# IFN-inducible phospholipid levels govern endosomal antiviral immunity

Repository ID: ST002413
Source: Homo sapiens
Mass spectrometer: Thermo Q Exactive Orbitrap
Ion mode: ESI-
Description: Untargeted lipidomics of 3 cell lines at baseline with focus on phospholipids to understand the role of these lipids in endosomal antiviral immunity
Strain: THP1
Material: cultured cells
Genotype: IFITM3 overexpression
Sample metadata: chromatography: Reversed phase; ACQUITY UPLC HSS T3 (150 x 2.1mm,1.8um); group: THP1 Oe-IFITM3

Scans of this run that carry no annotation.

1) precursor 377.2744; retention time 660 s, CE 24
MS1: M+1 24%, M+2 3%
146.9636		86.67
178.0576		83.59
196.0187		97.75
234.8925		91.02
284.2206		100.00

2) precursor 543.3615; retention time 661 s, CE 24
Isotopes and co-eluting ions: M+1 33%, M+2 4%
61.9870		27.64
68.0454		3.70
74.9826		3.10
83.0238		100.00
488.7238		3.49

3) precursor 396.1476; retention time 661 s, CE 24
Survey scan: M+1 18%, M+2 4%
59.0123		12.21
61.9869		29.49
72.9651		6.56
83.0489		54.00
92.0730		10.68
92.0781		8.70
306.1686		7.25
311.1692		100.00
312.1723		28.03
339.2011		12.92
362.0991		8.69
396.1474		8.56

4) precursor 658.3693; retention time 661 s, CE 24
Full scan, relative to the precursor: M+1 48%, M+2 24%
61.9870		100.00
75.8976		5.79
86.9334		6.48
92.0751		21.14
112.0718		6.07
359.0790		7.44
408.3641		6.82

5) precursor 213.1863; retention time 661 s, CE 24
59.0124		14.15
59.9875		5.48
61.9870		33.28
167.8728		18.32
168.9889		10.40
180.0334		19.80
180.8583		7.37
197.9923		13.67
213.1860		100.00

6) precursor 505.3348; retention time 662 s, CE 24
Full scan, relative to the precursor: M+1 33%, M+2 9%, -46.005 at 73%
51.0374		3.47
59.0125		83.64
92.0747		6.87
445.3545		5.20
459.3285		100.00
460.3314		40.01

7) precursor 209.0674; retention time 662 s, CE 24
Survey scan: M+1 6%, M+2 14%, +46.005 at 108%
59.0124		23.33
61.9870		100.00
76.9687		33.74
92.0767		25.68
119.9615		41.70
121.9143		21.44
127.0003		53.08
129.8863		20.03
162.9340		27.49
191.0563		47.95
207.0124		62.60
209.0659		97.31

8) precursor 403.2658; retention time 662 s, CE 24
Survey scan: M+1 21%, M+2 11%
61.9869		23.29
92.0721		17.27
92.0770		22.61
269.0349		44.38
395.6845		16.75
403.2661		100.00

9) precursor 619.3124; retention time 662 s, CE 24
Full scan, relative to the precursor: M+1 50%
86.0151		28.08
92.0731		46.61
115.9194		83.15
158.9745		100.00
580.5201		33.06

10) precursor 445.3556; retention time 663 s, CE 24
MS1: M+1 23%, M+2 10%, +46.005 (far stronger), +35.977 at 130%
61.9869		33.81
67.9670		20.26
92.0727		25.24
208.1098		27.20
445.3549		100.00

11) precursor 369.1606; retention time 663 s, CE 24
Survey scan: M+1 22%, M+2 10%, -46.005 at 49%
60.0249		16.97
61.9870		100.00
92.0723		33.81
92.0770		28.61
203.9172		19.45
209.8571		21.39
311.1706		75.29

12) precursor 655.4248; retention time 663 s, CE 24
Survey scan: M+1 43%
59.0125		46.04
61.9870		26.68
92.0729		48.34
92.0785		20.54
187.1014		19.20
277.1827		61.08
293.2064		20.35
332.8319		17.63
347.2222		41.50
395.2459		28.56
437.2563		56.40
443.9278		20.47
463.2754		24.41
655.4175		100.00

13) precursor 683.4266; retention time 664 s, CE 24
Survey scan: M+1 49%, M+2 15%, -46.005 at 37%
61.9870		27.08
158.9748		59.42
328.8344		36.01
505.3217		100.00

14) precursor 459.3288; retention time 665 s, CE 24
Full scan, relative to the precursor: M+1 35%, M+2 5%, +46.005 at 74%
51.0354		2.02
51.0376		4.71
61.9871		1.43
66.9417		1.17
75.0369		1.44
91.9263		1.36
92.0755		2.50
459.3281		100.00

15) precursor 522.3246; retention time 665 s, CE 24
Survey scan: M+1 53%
52.0379		4.53
61.9870		100.00
63.0506		4.30
64.9281		4.78
92.0731		17.13
170.8860		5.38
248.8469		5.47
391.2330		33.98
456.7332		5.57
460.3324		24.35
461.3331		6.74
470.0802		5.65

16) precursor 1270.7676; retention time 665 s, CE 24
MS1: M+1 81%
87.9361		51.42
92.0715		100.00
92.0772		81.79
93.9877		54.69
103.0434		51.07
125.0043		49.51
144.1033		50.93
224.1464		51.07
264.1983		50.20
289.9274		60.01
794.2528		62.30
1022.3130		71.78
1038.9777		80.52
1075.2505		59.47

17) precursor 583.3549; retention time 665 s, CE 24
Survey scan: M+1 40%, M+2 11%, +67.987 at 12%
64.0104		17.08
64.9058		16.48
92.0757		36.35
391.2347		100.00
392.2332		24.18
396.7304		21.68
523.3414		24.08

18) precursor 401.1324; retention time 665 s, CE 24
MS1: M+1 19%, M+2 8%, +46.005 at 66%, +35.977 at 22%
61.9871		21.91
92.0719		38.92
92.0773		40.01
146.9656		23.88
165.1527		18.16
214.0837		17.10
232.9245		20.73
260.8725		18.66
261.7791		16.61
269.0353		100.00
270.0344		27.69
339.1998		19.64

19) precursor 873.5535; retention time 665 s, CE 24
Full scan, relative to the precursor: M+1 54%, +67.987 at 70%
61.9869		25.54
116.1275		26.34
123.9459		32.10
241.0134		58.01
246.8849		30.64
308.9310		29.05
496.4691		31.64
513.9744		30.27
656.8253		30.62
871.5518		36.16
873.5449		100.00

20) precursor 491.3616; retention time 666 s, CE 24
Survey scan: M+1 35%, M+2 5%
58.1366		62.65
61.4297		71.14
61.9867		82.52
65.1845		70.51
74.5272		63.87
74.8283		70.70
78.4683		72.27
81.7806		76.56
92.0727		95.85
109.4422		77.93
121.4646		69.78
488.7719		100.00

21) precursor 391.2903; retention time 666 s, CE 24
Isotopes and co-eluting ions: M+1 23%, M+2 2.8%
59.0125		100.00

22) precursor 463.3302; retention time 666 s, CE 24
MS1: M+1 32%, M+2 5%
59.0125		100.00
61.9871		40.58
81.9831		5.51
92.0758		16.38
180.8479		5.26
242.3037		6.47
452.8613		6.60
461.3333		8.97

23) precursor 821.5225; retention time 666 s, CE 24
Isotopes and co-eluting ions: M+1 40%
61.9871		100.00
88.0411		9.30
124.9812		10.35
164.9264		10.19
241.0135		15.01
255.2316		11.02
277.2174		12.71
295.2991		10.19
345.8917		10.61
346.2388		11.29
495.2323		10.34
628.5203		20.73
821.5197		28.96

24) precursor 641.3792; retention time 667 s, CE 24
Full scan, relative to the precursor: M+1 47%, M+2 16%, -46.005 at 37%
56.9955		28.54
61.9872		56.10
92.0749		100.00
246.8512		35.25
463.2745		44.78
464.2733		45.58
505.3241		47.83
588.8044		38.84

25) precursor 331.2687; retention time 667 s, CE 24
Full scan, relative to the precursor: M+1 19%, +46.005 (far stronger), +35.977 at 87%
53.3185		18.24
60.9818		12.55
61.3983		15.34
62.9421		13.99
69.1093		17.02
215.4990		15.11
331.2673		100.00

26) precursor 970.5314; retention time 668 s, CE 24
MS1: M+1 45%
69.9656		11.12
84.0249		11.83
119.9942		12.51
131.0990		17.26
241.0116		29.32
258.9391		14.59
283.2645		24.57
346.7182		14.47
505.9915		14.92
599.6010		14.39
623.6975		13.57
885.5528		100.00
886.5493		56.79

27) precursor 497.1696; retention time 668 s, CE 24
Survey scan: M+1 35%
61.9868		38.89
92.0711		19.45
92.0763		28.34
98.0875		16.37
484.2828		16.30
497.1691		100.00

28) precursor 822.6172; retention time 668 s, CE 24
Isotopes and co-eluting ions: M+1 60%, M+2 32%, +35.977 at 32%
61.9870		100.00
92.0710		13.55
92.0769		14.71
106.0451		6.10
128.9387		8.14
236.2618		7.14
241.0120		10.86
761.5640		7.93
795.4856		8.00

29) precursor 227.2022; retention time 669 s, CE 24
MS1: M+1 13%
55.0283		2.96
58.9885		3.28
59.0125		6.23
61.9869		20.20
72.9526		3.20
92.0726		7.79
92.0775		4.25
115.8571		3.26
218.7645		3.73
225.1846		7.21
227.2019		100.00

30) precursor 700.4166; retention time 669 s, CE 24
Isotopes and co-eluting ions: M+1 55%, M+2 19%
61.9871		100.00
92.0736		18.79
101.0900		6.57
104.8692		5.22
258.3073		5.67
306.7131		5.69
324.9959		6.26

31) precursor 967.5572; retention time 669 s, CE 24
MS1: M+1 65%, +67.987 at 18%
92.0733		20.94
262.1254		15.80
281.2514		19.95
283.2658		22.14
296.1196		14.95
303.2339		15.60
308.3858		16.63
402.1310		15.14
513.5483		15.69
708.5901		18.60
885.5463		100.00
886.5523		44.04
909.8020		18.05

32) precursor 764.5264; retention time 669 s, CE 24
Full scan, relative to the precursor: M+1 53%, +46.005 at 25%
61.9869		55.91
92.0723		63.33
92.0773		84.91
202.1555		33.45
345.2458		100.00
436.2823		72.56
657.6751		38.75

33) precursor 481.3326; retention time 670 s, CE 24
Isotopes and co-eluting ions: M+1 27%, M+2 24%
61.9870		83.59
69.9812		46.92
146.9653		100.00
318.9969		54.00
391.2348		62.50

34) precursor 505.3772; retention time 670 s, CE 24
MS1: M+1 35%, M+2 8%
59.0125		100.00
445.3560		7.60
459.3276		37.23
460.3304		12.94

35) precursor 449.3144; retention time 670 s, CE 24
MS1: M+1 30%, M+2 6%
58.0137		38.09
92.0748		100.00
130.1606		44.51
217.8085		49.46
248.7827		45.14
356.0710		54.44

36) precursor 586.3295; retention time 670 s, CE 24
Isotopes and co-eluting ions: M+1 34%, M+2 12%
61.9870		100.00
92.0735		6.87
153.0016		3.11
255.2328		6.37

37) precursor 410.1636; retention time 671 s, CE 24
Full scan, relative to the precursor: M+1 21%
61.9870		19.93
62.9135		9.95
83.0490		32.28
86.9157		11.47
92.0765		15.67
149.8334		11.86
325.1853		100.00
326.1898		21.66
335.9410		10.75
360.2657		11.33

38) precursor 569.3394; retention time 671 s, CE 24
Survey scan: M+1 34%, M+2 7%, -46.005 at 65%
52.9072		8.39
92.0729		33.84
131.9237		10.77
300.0541		12.24
391.2353		100.00
392.2398		22.52
445.1442		13.49
523.3345		35.11

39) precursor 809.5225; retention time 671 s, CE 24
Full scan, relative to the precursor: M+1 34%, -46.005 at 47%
61.9869		29.83
92.0734		38.94
173.8835		27.91
188.8251		28.32
248.8426		27.37
254.8464		29.03
255.2331		96.63
358.3297		32.25
391.2231		46.48
430.2633		28.10
506.2831		35.01
545.2245		32.15
740.0486		41.04
809.5161		100.00

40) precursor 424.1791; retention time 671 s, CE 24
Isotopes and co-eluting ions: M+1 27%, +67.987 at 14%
50.9881		12.15
61.9869		52.44
68.9034		13.10
177.2048		18.36
241.2752		15.55
339.2007		100.00
340.2029		34.89
357.7237		18.49

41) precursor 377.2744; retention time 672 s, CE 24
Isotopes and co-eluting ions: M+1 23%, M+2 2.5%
61.9870		54.88
62.9711		31.15
64.0589		29.35
92.0734		100.00
154.9554		31.01
310.2158		35.99

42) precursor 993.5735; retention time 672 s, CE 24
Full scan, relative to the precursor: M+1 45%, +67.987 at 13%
92.0765		12.59
156.8574		9.02
215.2699		10.93
241.0124		23.33
250.9746		9.52
283.2631		13.60
302.7011		11.83
383.0653		11.41
391.8110		13.10
468.1237		11.26
558.7820		10.50
581.3060		14.47
911.5704		100.00
912.5625		43.24

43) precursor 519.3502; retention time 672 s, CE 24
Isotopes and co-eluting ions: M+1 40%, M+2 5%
52.9985		7.83
59.0122		8.04
63.9287		8.05
125.1142		7.67
142.8304		8.59
168.8573		9.00
320.9384		9.27
336.1015		9.97
341.0734		8.78
459.3276		100.00
460.3305		36.72
503.9074		9.39

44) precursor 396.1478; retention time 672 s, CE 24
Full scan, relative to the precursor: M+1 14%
61.9870		49.54
66.0817		8.40
83.0490		23.99
92.0745		40.06
182.0086		10.07
190.2054		10.16
245.2262		10.08
279.7993		11.00
311.1697		100.00
312.1733		19.32

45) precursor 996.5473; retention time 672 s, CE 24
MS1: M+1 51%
92.0733		22.20
107.0349		12.95
118.9303		11.91
241.0131		23.56
283.2654		22.28
283.2949		11.91
329.2484		22.01
581.3129		14.03
588.9952		13.16
753.2089		16.28
772.7905		13.65
911.5671		100.00
912.5734		57.96
913.5581		14.79

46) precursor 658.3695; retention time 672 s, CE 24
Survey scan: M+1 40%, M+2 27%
61.9871		100.00
62.0688		5.58
67.0612		5.90
90.0498		5.05
92.0716		11.16
92.0766		9.29
94.8586		5.07
150.9528		5.66
297.7035		6.62
399.6866		5.85
401.9081		5.58
544.4313		5.88
633.6237		6.44

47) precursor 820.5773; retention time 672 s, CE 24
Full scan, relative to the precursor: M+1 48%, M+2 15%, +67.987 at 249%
61.9869		29.74
92.0718		26.95
92.0772		29.13
148.0789		12.82
201.2259		13.54
201.8931		17.43
255.2353		13.37
271.2291		23.69
281.2495		100.00
295.2308		18.46
627.5192		40.41
628.5259		22.92
760.5437		35.67
761.5511		18.76

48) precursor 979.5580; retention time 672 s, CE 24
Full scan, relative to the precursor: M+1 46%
112.8521		11.16
175.0992		15.78
241.0129		32.89
262.7651		13.78
283.2644		27.66
303.9194		14.43
551.9750		16.77
602.8766		16.44
713.4982		17.81
911.5715		100.00
912.5645		49.44

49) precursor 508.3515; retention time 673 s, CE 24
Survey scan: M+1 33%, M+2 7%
59.0125		52.98
61.9870		100.00
90.9256		4.29
92.0750		13.60
115.1528		4.74
246.0145		6.02
460.3319		7.57

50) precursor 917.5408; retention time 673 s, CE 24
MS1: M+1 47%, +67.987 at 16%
92.0754		12.38
162.8695		9.80
241.0129		23.88
255.2333		13.02
281.2499		13.79
391.2256		17.59
553.2707		19.65
559.3453		12.81
794.7183		11.55
835.5378		100.00
836.5344		53.96

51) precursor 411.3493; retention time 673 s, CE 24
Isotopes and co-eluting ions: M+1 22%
83.0489		100.00
92.0772		16.27
103.9373		7.06
110.9035		8.26
125.8308		8.86
188.0397		7.53
325.1858		26.03
411.3453		19.40

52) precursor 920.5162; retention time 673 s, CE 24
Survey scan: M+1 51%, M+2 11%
92.0726		19.18
92.0776		10.19
158.9756		11.95
241.0113		16.47
255.2327		15.19
281.2503		17.61
391.2263		13.01
467.1473		11.77
553.2822		11.35
739.2979		10.29
835.5339		100.00
836.5382		55.66
837.5273		9.77
861.5379		15.75

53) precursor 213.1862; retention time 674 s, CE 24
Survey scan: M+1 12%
61.9871		11.78
167.8726		14.05
168.9891		14.88
180.0331		15.38
197.9915		13.83
213.1861		100.00

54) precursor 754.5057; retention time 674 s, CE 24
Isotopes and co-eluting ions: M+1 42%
98.0043		39.48
149.9976		44.26
178.1073		46.02
255.2342		100.00

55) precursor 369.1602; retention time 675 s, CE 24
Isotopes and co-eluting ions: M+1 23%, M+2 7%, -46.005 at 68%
56.8949		29.13
61.9868		100.00
86.1132		43.48
92.0764		41.75
138.1220		39.48
150.8914		37.01
227.0343		36.94
311.1696		79.35

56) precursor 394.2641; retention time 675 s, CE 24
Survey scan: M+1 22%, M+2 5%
59.0125		100.00
59.0793		8.80
61.9870		58.64
82.9634		7.89
88.9026		9.55
92.0735		30.49
311.1697		39.33
325.1861		60.06

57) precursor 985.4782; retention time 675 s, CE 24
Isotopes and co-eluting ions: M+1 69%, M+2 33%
78.9893		45.36
96.0399		39.65
179.8927		50.44
203.0993		50.49
241.0126		68.21
264.7902		40.62
280.9353		39.75
583.3987		49.58
835.5355		94.19
836.5482		71.19
885.5468		100.00
886.5403		68.80

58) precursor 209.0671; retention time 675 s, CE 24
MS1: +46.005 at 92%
61.9868		22.58
76.9685		36.65
114.0635		15.48
119.9617		27.78
191.0563		32.69
207.0127		24.56
209.0659		100.00

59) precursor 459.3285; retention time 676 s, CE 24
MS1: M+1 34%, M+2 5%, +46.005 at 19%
51.0352		2.46
51.0376		5.20
66.0340		0.96
92.0756		3.90
112.1370		1.24
262.2304		1.16
281.0915		1.38
459.3282		100.00

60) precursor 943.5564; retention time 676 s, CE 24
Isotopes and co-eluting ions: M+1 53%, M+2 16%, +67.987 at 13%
92.0724		12.98
96.1168		4.69
241.0130		24.89
281.2494		24.39
282.2527		5.29
417.2429		19.30
579.2921		11.49
581.2990		6.10
660.6947		5.58
694.0570		5.18
861.5518		100.00
862.5571		61.28
885.5474		21.55
886.5499		19.37
